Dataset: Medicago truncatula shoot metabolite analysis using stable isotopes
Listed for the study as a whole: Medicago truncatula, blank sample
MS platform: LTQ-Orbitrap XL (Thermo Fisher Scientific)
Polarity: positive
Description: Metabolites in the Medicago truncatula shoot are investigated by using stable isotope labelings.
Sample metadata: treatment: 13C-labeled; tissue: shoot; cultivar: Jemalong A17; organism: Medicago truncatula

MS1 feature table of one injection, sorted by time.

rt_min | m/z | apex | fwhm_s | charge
12.02 | 216.126 | 5.6e5 | 11 | -
12.02 | 168.077 | 4.7e5 | 13 | -
12.02 | 231.146 | 4.6e5 | 11 | -
12.02 | 449.214 | 4.6e5 | 7 | 2
12.02 | 450.217 | 4.4e5 | 9 | 2
12.02 | 448.713 | 4.1e5 | 7 | -
12.02 | 451.220 | 3.9e5 | 9 | -
12.02 | 214.119 | 3.8e5 | 11 | -
12.02 | 342.157 | 3.4e5 | 11 | -
12.02 | 448.211 | 3.3e5 | 7 | -
12.02 | 341.655 | 3.3e5 | 11 | -
12.02 | 452.223 | 3.2e5 | 11 | -
12.02 | 234.598 | 2.9e5 | 11 | -
12.02 | 342.659 | 2.8e5 | 11 | 2
12.02 | 151.070 | 2.8e5 | 13 | -
12.02 | 453.227 | 2.8e5 | 9 | -
12.02 | 341.154 | 2.7e5 | 11 | -
12.02 | 150.067 | 2.3e5 | 13 | -
12.02 | 167.074 | 2.2e5 | 15 | -
12.02 | 234.096 | 2.2e5 | 11 | -
12.02 | 230.142 | 2.1e5 | 11 | -
12.02 | 262.187 | 2.1e5 | 13 | -
12.02 | 340.652 | 2.1e5 | 11 | -
12.02 | 447.710 | 2.0e5 | 9 | -
12.02 | 454.230 | 2.0e5 | 9 | -
12.02 | 235.601 | 2.0e5 | 11 | -
12.02 | 260.180 | 1.8e5 | 13 | -
12.02 | 235.097 | 1.7e5 | 13 | -
12.02 | 261.184 | 1.6e5 | 13 | -
12.02 | 233.594 | 1.6e5 | 11 | 2
12.02 | 447.208 | 1.5e5 | 7 | -
12.02 | 213.116 | 1.5e5 | 11 | -
12.02 | 515.197 | 1.4e5 | 11 | -
12.02 | 148.555 | 1.3e5 | 19 | -
12.05 | 344.175 | 4.8e5 | 7 | -
12.05 | 345.178 | 4.8e5 | 7 | -
12.05 | 343.172 | 3.7e5 | 7 | -
12.05 | 346.182 | 2.8e5 | 7 | -
12.05 | 337.151 | 2.3e5 | 7 | -
12.05 | 235.100 | 2.1e5 | 13 | -
12.05 | 342.168 | 2.0e5 | 9 | -
12.05 | 514.194 | 1.5e5 | 13 | -
12.05 | 157.560 | 1.4e5 | 19 | -
12.05 | 156.557 | 1.4e5 | 19 | -
12.05 | 147.552 | 1.2e5 | 19 | -
12.08 | 301.082 | 1.4e5 | 22 | -
12.08 | 300.078 | 1.3e5 | 19 | -
12.08 | 299.075 | 1.2e5 | 30 | -
12.22 | 107.070 | 3.9e5 | 6 | 1
12.22 | 315.612 | 2.7e5 | 9 | -
12.22 | 316.114 | 2.5e5 | 9 | 2
12.22 | 315.111 | 2.0e5 | 9 | -
12.22 | 314.609 | 1.6e5 | 9 | -
12.25 | 295.119 | 6.3e5 | 9 | -
12.25 | 289.160 | 4.7e5 | 9 | -
12.25 | 273.137 | 4.4e5 | 9 | -
12.25 | 317.192 | 3.6e5 | 9 | -
12.25 | 294.116 | 2.2e5 | 9 | -
12.25 | 272.134 | 1.6e5 | 9 | -
12.25 | 313.100 | 1.5e5 | 9 | -
12.25 | 157.049 | 1.5e5 | 9 | -
12.25 | 288.157 | 1.5e5 | 9 | -
12.25 | 570.259 | 1.4e5 | 9 | -
12.25 | 156.547 | 1.3e5 | 9 | -
12.25 | 312.096 | 1.3e5 | 9 | -
12.30 | 221.092 | 2.8e5 | 5 | -
12.37 | 332.141 | 6.8e5 | 8 | -
12.37 | 331.137 | 5.5e5 | 8 | -
12.37 | 333.144 | 4.5e5 | 8 | -
12.37 | 330.134 | 3.7e5 | 8 | -
12.37 | 329.131 | 1.8e5 | 8 | -
12.37 | 397.166 | 1.2e5 | 20 | -
12.41 | 195.088 | 6.7e5 | 123 | -
12.41 | 229.155 | 1.4e5 | 21 | 1
12.44 | 132.102 | 4.4e5 | 6 | -
12.47 | 291.148 | 3.6e5 | 7 | -
12.47 | 135.112 | 2.5e5 | 5 | -
12.47 | 290.145 | 2.3e5 | 7 | -
12.47 | 292.151 | 2.2e5 | 7 | -
12.47 | 230.123 | 1.9e5 | 12 | -
12.47 | 229.119 | 1.8e5 | 10 | -
12.47 | 231.126 | 1.5e5 | 12 | -
12.47 | 289.141 | 1.3e5 | 7 | -
12.50 | 134.109 | 5.5e5 | 7 | -
12.50 | 232.980 | 2.6e5 | 10 | -
12.50 | 186.957 | 2.3e5 | 12 | -
12.50 | 175.087 | 1.5e5 | 10 | -
12.50 | 228.116 | 1.3e5 | 12 | -
12.52 | 321.160 | 3.5e5 | 10 | -
12.52 | 322.163 | 3.3e5 | 10 | -
12.52 | 320.156 | 2.4e5 | 10 | -
12.52 | 323.166 | 1.7e5 | 10 | -
12.52 | 327.118 | 1.2e5 | 10 | -
12.55 | 326.115 | 1.2e5 | 11 | -
12.58 | 196.091 | 1.5e5 | 21 | -
12.58 | 400.222 | 1.4e5 | 6 | -
12.58 | 399.219 | 1.4e5 | 6 | -
12.65 | 266.096 | 1.4e5 | 8 | -
12.65 | 437.234 | 1.2e5 | 8 | -
12.68 | 269.161 | 6.8e5 | 8 | 1
12.68 | 158.081 | 5.0e5 | 10 | -
12.68 | 164.102 | 1.5e5 | 8 | -
12.68 | 159.085 | 1.4e5 | 10 | -
12.68 | 165.105 | 1.2e5 | 8 | -
12.71 | 302.191 | 1.6e5 | 8 | -
12.71 | 267.146 | 1.3e5 | 7 | -
12.77 | 338.155 | 2.3e5 | 9 | -
12.77 | 646.240 | 2.1e5 | 9 | 1
12.77 | 644.233 | 1.8e5 | 9 | -
12.79 | 322.620 | 5.8e5 | 9 | -
12.79 | 322.119 | 3.9e5 | 9 | -
12.79 | 645.237 | 2.2e5 | 9 | -
12.79 | 321.617 | 2.2e5 | 9 | -
12.79 | 290.155 | 1.4e5 | 9 | -
12.79 | 194.076 | 1.3e5 | 14 | -
12.79 | 195.079 | 1.2e5 | 13 | -
12.82 | 397.166 | 5.5e5 | 7 | -
12.82 | 396.163 | 2.8e5 | 7 | -
12.82 | 395.159 | 2.4e5 | 7 | -
12.86 | 189.105 | 5.4e5 | 9 | -
12.86 | 241.155 | 2.4e5 | 33 | -
12.86 | 252.192 | 1.4e5 | 33 | -
12.89 | 191.112 | 6.1e5 | 11 | -
12.89 | 188.102 | 2.7e5 | 9 | -
12.89 | 290.191 | 1.6e5 | 11 | -
12.89 | 182.081 | 1.3e5 | 11 | -
12.89 | 289.188 | 1.2e5 | 9 | -
12.91 | 251.189 | 1.5e5 | 31 | -
12.94 | 281.097 | 2.2e5 | 10 | -
12.94 | 326.155 | 1.4e5 | 16 | -
13.00 | 133.105 | 4.4e5 | 10 | -
13.00 | 454.233 | 2.6e5 | 10 | -
13.00 | 453.230 | 2.5e5 | 8 | -
13.00 | 455.236 | 2.3e5 | 10 | -
13.00 | 452.226 | 1.6e5 | 10 | -
13.00 | 456.240 | 1.5e5 | 10 | 1
13.00 | 451.223 | 1.3e5 | 10 | -
13.00 | 217.073 | 1.3e5 | 20 | -
13.05 | 176.092 | 1.4e5 | 12 | 1
13.11 | 333.141 | 6.2e5 | 7 | -
13.11 | 340.103 | 4.4e5 | 17 | -
13.11 | 341.107 | 3.8e5 | 17 | -
13.11 | 339.100 | 3.6e5 | 17 | -
13.11 | 332.138 | 3.5e5 | 7 | -
13.11 | 318.121 | 3.3e5 | 9 | -
13.11 | 319.125 | 2.7e5 | 15 | -
13.11 | 145.115 | 2.5e5 | 9 | -
13.11 | 317.118 | 2.4e5 | 15 | -
13.11 | 300.111 | 2.3e5 | 9 | -
13.11 | 342.110 | 2.0e5 | 17 | -
13.11 | 146.118 | 2.0e5 | 11 | -
13.11 | 338.097 | 2.0e5 | 17 | -
13.11 | 301.114 | 1.9e5 | 9 | -
13.11 | 363.179 | 1.9e5 | 9 | -
13.11 | 316.115 | 1.7e5 | 7 | -
13.11 | 299.107 | 1.7e5 | 9 | -
13.11 | 364.183 | 1.7e5 | 7 | -
13.11 | 282.100 | 1.6e5 | 9 | -
13.11 | 320.128 | 1.5e5 | 9 | -
13.11 | 362.176 | 1.5e5 | 9 | -
13.11 | 144.112 | 1.5e5 | 9 | -
13.11 | 128.088 | 1.3e5 | 9 | -
13.11 | 283.103 | 1.2e5 | 9 | -
13.14 | 278.138 | 5.8e5 | 7 | -
13.14 | 275.128 | 3.7e5 | 7 | -
13.14 | 274.125 | 1.4e5 | 7 | -
13.24 | 237.087 | 2.8e5 | 10 | 1
13.27 | 279.185 | 2.7e5 | 10 | -
13.27 | 278.182 | 2.5e5 | 10 | -
13.27 | 262.159 | 2.5e5 | 10 | -
13.27 | 261.155 | 2.1e5 | 10 | -
13.27 | 277.179 | 2.1e5 | 10 | -
13.27 | 284.141 | 2.1e5 | 10 | -
13.27 | 280.189 | 1.9e5 | 10 | -
13.27 | 283.138 | 1.7e5 | 10 | -
13.27 | 260.152 | 1.5e5 | 10 | -
13.27 | 263.162 | 1.4e5 | 10 | -
13.27 | 285.144 | 1.3e5 | 10 | -
13.30 | 330.631 | 4.5e5 | 10 | -
13.30 | 331.133 | 4.1e5 | 10 | 2
13.30 | 330.130 | 3.8e5 | 10 | -
13.30 | 329.628 | 2.5e5 | 10 | -
13.30 | 661.259 | 1.9e5 | 8 | 1
13.30 | 660.256 | 1.9e5 | 8 | -
13.30 | 329.126 | 1.5e5 | 8 | -
13.30 | 659.252 | 1.3e5 | 8 | -
13.33 | 276.175 | 5.8e5 | 12 | -
13.33 | 259.149 | 4.3e5 | 12 | -
13.33 | 275.172 | 3.8e5 | 12 | -
13.33 | 281.131 | 3.5e5 | 14 | -
13.33 | 304.207 | 3.1e5 | 10 | 1
13.33 | 258.145 | 3.0e5 | 14 | -
13.33 | 280.127 | 2.7e5 | 14 | -
13.33 | 303.203 | 2.1e5 | 10 | -
13.33 | 274.169 | 2.0e5 | 12 | -
13.33 | 223.128 | 1.7e5 | 10 | -
13.33 | 257.142 | 1.6e5 | 12 | -
13.33 | 279.124 | 1.3e5 | 12 | -
13.33 | 222.124 | 1.2e5 | 8 | -
13.41 | 391.285 | 4.4e5 | 718 | -
13.41 | 133.061 | 1.2e5 | 215 | -
13.48 | 293.130 | 2.6e5 | 11 | -
13.48 | 292.126 | 2.1e5 | 11 | -
13.48 | 294.133 | 1.6e5 | 11 | -
13.55 | 171.149 | 4.0e5 | 223 | -
13.55 | 262.159 | 2.8e5 | 11 | -
13.55 | 261.155 | 2.3e5 | 11 | -
13.55 | 263.162 | 2.1e5 | 11 | -
13.55 | 279.185 | 1.9e5 | 11 | -
13.55 | 284.141 | 1.6e5 | 11 | -
13.55 | 280.189 | 1.5e5 | 11 | -
13.55 | 278.182 | 1.4e5 | 11 | -
13.55 | 283.137 | 1.4e5 | 11 | -
13.55 | 260.152 | 1.2e5 | 11 | -
13.59 | 480.195 | 1.5e5 | 9 | -
13.63 | 173.105 | 1.4e5 | 9 | -
13.66 | 125.986 | 3.4e5 | 85 | 1
13.70 | 160.108 | 1.7e5 | 8 | -
13.73 | 237.087 | 5.2e5 | 10 | 1
13.76 | 230.123 | 3.6e5 | 10 | -
13.76 | 229.119 | 3.6e5 | 10 | -
13.76 | 231.126 | 2.8e5 | 10 | -
13.76 | 228.116 | 2.2e5 | 10 | -
13.76 | 427.165 | 2.0e5 | 12 | 1
13.76 | 175.087 | 1.6e5 | 10 | -
13.76 | 232.129 | 1.4e5 | 10 | -
13.76 | 426.162 | 1.4e5 | 12 | -
13.76 | 432.182 | 1.4e5 | 10 | -
13.76 | 227.113 | 1.3e5 | 10 | -
13.83 | 292.189 | 2.5e5 | 15 | -
13.83 | 291.185 | 2.2e5 | 15 | -
13.83 | 290.182 | 1.6e5 | 13 | -
13.83 | 293.192 | 1.3e5 | 15 | -
13.86 | 196.155 | 2.0e5 | 15 | 1
13.86 | 413.235 | 1.7e5 | 9 | -
13.86 | 414.238 | 1.4e5 | 7 | -
13.89 | 310.115 | 4.3e5 | 7 | -
13.89 | 309.111 | 1.3e5 | 7 | -
13.89 | 334.103 | 1.3e5 | 9 | -
13.95 | 167.013 | 3.6e5 | 108 | -
13.98 | 125.986 | 3.4e5 | 19 | -
13.98 | 254.162 | 1.4e5 | 10 | -
14.13 | 316.207 | 6.4e5 | 8 | 1
14.13 | 273.164 | 6.0e5 | 11 | 1
14.13 | 293.131 | 4.9e5 | 11 | 1
14.13 | 272.161 | 4.6e5 | 11 | -
14.13 | 318.222 | 4.2e5 | 8 | -
14.13 | 288.175 | 3.6e5 | 8 | -
14.13 | 315.203 | 3.2e5 | 8 | -
14.13 | 317.219 | 3.2e5 | 8 | -
14.13 | 290.191 | 2.9e5 | 11 | 1
14.13 | 271.158 | 2.5e5 | 11 | -
14.13 | 289.188 | 2.4e5 | 11 | -
14.13 | 287.172 | 1.9e5 | 11 | -
14.13 | 316.215 | 1.7e5 | 8 | -
14.13 | 288.184 | 1.2e5 | 8 | -
14.13 | 314.200 | 1.2e5 | 11 | -
14.17 | 295.146 | 5.7e5 | 11 | 1
14.17 | 294.143 | 4.3e5 | 11 | -
14.17 | 292.127 | 2.8e5 | 11 | -
14.17 | 105.091 | 2.3e5 | 19 | 1
14.17 | 312.087 | 2.2e5 | 15 | -
14.17 | 293.140 | 2.1e5 | 11 | -
14.17 | 174.571 | 1.5e5 | 15 | 1
14.20 | 475.239 | 6.9e5 | 8 | 2
14.20 | 474.738 | 6.9e5 | 8 | -
14.20 | 228.135 | 6.9e5 | 10 | -
14.20 | 246.165 | 6.6e5 | 8 | 1
14.20 | 361.174 | 6.3e5 | 8 | -
14.20 | 247.610 | 5.9e5 | 10 | 2
14.20 | 245.161 | 5.6e5 | 8 | -
14.20 | 360.672 | 5.5e5 | 8 | -
14.20 | 249.113 | 5.5e5 | 8 | -
14.20 | 474.236 | 5.4e5 | 8 | -
14.20 | 247.108 | 5.1e5 | 10 | -
14.20 | 361.675 | 5.0e5 | 8 | 2
14.20 | 169.081 | 4.1e5 | 10 | -
14.20 | 473.734 | 3.8e5 | 8 | -
14.20 | 360.170 | 3.7e5 | 8 | -
14.20 | 168.077 | 3.5e5 | 8 | -
14.20 | 478.248 | 3.4e5 | 8 | -
14.20 | 227.131 | 3.3e5 | 8 | -
14.20 | 477.245 | 3.1e5 | 8 | -
14.20 | 246.607 | 3.0e5 | 10 | -
14.20 | 244.158 | 2.9e5 | 8 | -
14.20 | 154.560 | 2.5e5 | 10 | 2
14.20 | 163.565 | 2.5e5 | 15 | -
14.20 | 473.233 | 2.3e5 | 8 | -
14.20 | 163.063 | 2.2e5 | 15 | 1
14.20 | 479.251 | 2.1e5 | 8 | -
14.20 | 154.058 | 2.1e5 | 15 | 1
14.20 | 175.073 | 2.0e5 | 15 | -
14.20 | 540.218 | 1.9e5 | 10 | -
14.20 | 150.067 | 1.8e5 | 10 | -
14.20 | 539.215 | 1.8e5 | 10 | -
14.20 | 167.074 | 1.7e5 | 10 | -
14.20 | 274.196 | 1.5e5 | 10 | -
14.20 | 151.070 | 1.5e5 | 12 | -
14.20 | 246.105 | 1.4e5 | 8 | -
14.20 | 294.114 | 1.4e5 | 10 | -
14.20 | 162.561 | 1.3e5 | 12 | -
14.20 | 273.193 | 1.3e5 | 10 | -
14.20 | 541.222 | 1.3e5 | 10 | -
14.20 | 508.174 | 1.2e5 | 8 | -
14.23 | 313.091 | 2.1e5 | 15 | -
14.27 | 195.088 | 6.0e5 | 21 | -
14.30 | 352.175 | 6.2e5 | 11 | -
14.30 | 354.182 | 5.7e5 | 11 | 1
14.30 | 351.172 | 4.1e5 | 11 | -
14.30 | 342.141 | 2.5e5 | 9 | -
14.30 | 350.168 | 2.5e5 | 9 | -
14.30 | 349.165 | 2.0e5 | 9 | -
14.30 | 348.162 | 1.9e5 | 11 | -
14.30 | 347.158 | 1.6e5 | 9 | -
14.30 | 345.151 | 1.3e5 | 9 | -
14.30 | 346.155 | 1.2e5 | 11 | -
14.34 | 461.170 | 1.6e5 | 11 | 1
14.41 | 333.214 | 6.9e5 | 9 | -
14.41 | 332.211 | 3.9e5 | 9 | -
14.41 | 311.143 | 2.1e5 | 13 | -
14.41 | 310.138 | 1.9e5 | 9 | -
14.41 | 449.181 | 1.8e5 | 9 | -
14.41 | 306.186 | 1.6e5 | 9 | -
14.41 | 100.112 | 1.5e5 | 9 | -
14.41 | 448.177 | 1.5e5 | 9 | -
14.41 | 331.207 | 1.4e5 | 9 | -
14.41 | 305.183 | 1.4e5 | 9 | -
14.45 | 158.058 | 3.1e5 | 9 | -
14.45 | 157.054 | 2.9e5 | 9 | -
14.45 | 278.119 | 2.2e5 | 9 | -
14.45 | 277.115 | 1.9e5 | 9 | -
14.45 | 156.051 | 1.4e5 | 9 | -
14.45 | 158.081 | 1.3e5 | 11 | -
14.45 | 159.085 | 1.3e5 | 9 | -
14.53 | 304.207 | 4.1e5 | 18 | 1
14.53 | 303.203 | 3.5e5 | 18 | -
14.53 | 259.149 | 2.7e5 | 20 | 1
14.53 | 258.145 | 2.4e5 | 20 | -
14.53 | 102.034 | 2.3e5 | 38 | -
14.53 | 302.200 | 1.8e5 | 18 | -
14.53 | 276.175 | 1.7e5 | 20 | 1
14.53 | 280.127 | 1.6e5 | 20 | -
14.53 | 275.172 | 1.3e5 | 20 | -
14.53 | 257.142 | 1.2e5 | 13 | -
14.56 | 195.088 | 5.9e5 | 45 | -
14.56 | 222.080 | 1.5e5 | 11 | -
14.60 | 264.101 | 1.2e5 | 9 | 1
14.68 | 281.131 | 1.8e5 | 20 | 1
14.79 | 325.157 | 1.5e5 | 11 | -
14.79 | 324.154 | 1.2e5 | 11 | -
14.83 | 144.048 | 3.0e5 | 9 | -
14.83 | 166.087 | 2.0e5 | 11 | -
14.83 | 263.097 | 1.5e5 | 9 | -
14.90 | 328.134 | 3.3e5 | 9 | 1
14.90 | 334.154 | 2.3e5 | 11 | -
14.90 | 327.131 | 1.2e5 | 9 | -
15.01 | 313.151 | 5.5e5 | 11 | -
15.01 | 319.110 | 4.5e5 | 11 | 1
15.01 | 318.107 | 3.2e5 | 9 | -
15.01 | 342.186 | 2.5e5 | 9 | -
15.01 | 312.148 | 2.5e5 | 11 | -
15.01 | 111.044 | 2.3e5 | 11 | -
15.01 | 341.183 | 1.4e5 | 11 | -
15.01 | 317.103 | 1.3e5 | 11 | -
15.01 | 279.117 | 1.2e5 | 11 | -
15.05 | 121.086 | 3.6e5 | 9 | -
15.05 | 166.144 | 1.4e5 | 11 | -
15.09 | 102.034 | 2.8e5 | 53 | -
15.13 | 125.986 | 3.1e5 | 118 | -
15.20 | 348.148 | 1.5e5 | 8 | -
15.24 | 171.103 | 3.5e5 | 10 | -
15.24 | 120.081 | 2.5e5 | 6 | -
15.29 | 325.157 | 3.1e5 | 7 | -
15.29 | 324.154 | 2.4e5 | 18 | -
15.29 | 323.150 | 1.3e5 | 13 | -
15.32 | 319.110 | 1.3e5 | 9 | -
15.34 | 338.189 | 2.3e5 | 7 | -
15.34 | 427.250 | 2.0e5 | 10 | -
15.34 | 579.316 | 1.8e5 | 7 | -
15.34 | 432.206 | 1.5e5 | 7 | -
15.34 | 428.253 | 1.4e5 | 10 | -
15.34 | 345.213 | 1.4e5 | 7 | -
15.36 | 121.084 | 6.2e5 | 8 | -
15.36 | 166.083 | 5.3e5 | 8 | 1
15.36 | 166.091 | 4.2e5 | 10 | 1
15.36 | 582.326 | 3.4e5 | 7 | -
15.36 | 574.300 | 3.4e5 | 7 | -
15.36 | 575.303 | 3.1e5 | 7 | -
15.36 | 581.323 | 3.1e5 | 7 | -
15.36 | 331.166 | 2.9e5 | 7 | 1
15.36 | 123.091 | 2.7e5 | 8 | -
15.36 | 580.320 | 2.6e5 | 7 | -
15.36 | 149.060 | 2.6e5 | 8 | -
15.36 | 583.330 | 2.6e5 | 7 | -
15.36 | 576.306 | 2.4e5 | 7 | 1
15.36 | 339.193 | 2.4e5 | 7 | -
15.36 | 166.078 | 2.3e5 | 7 | -
15.36 | 167.084 | 2.1e5 | 8 | -
15.36 | 496.194 | 2.0e5 | 8 | -
15.36 | 573.296 | 2.0e5 | 7 | -
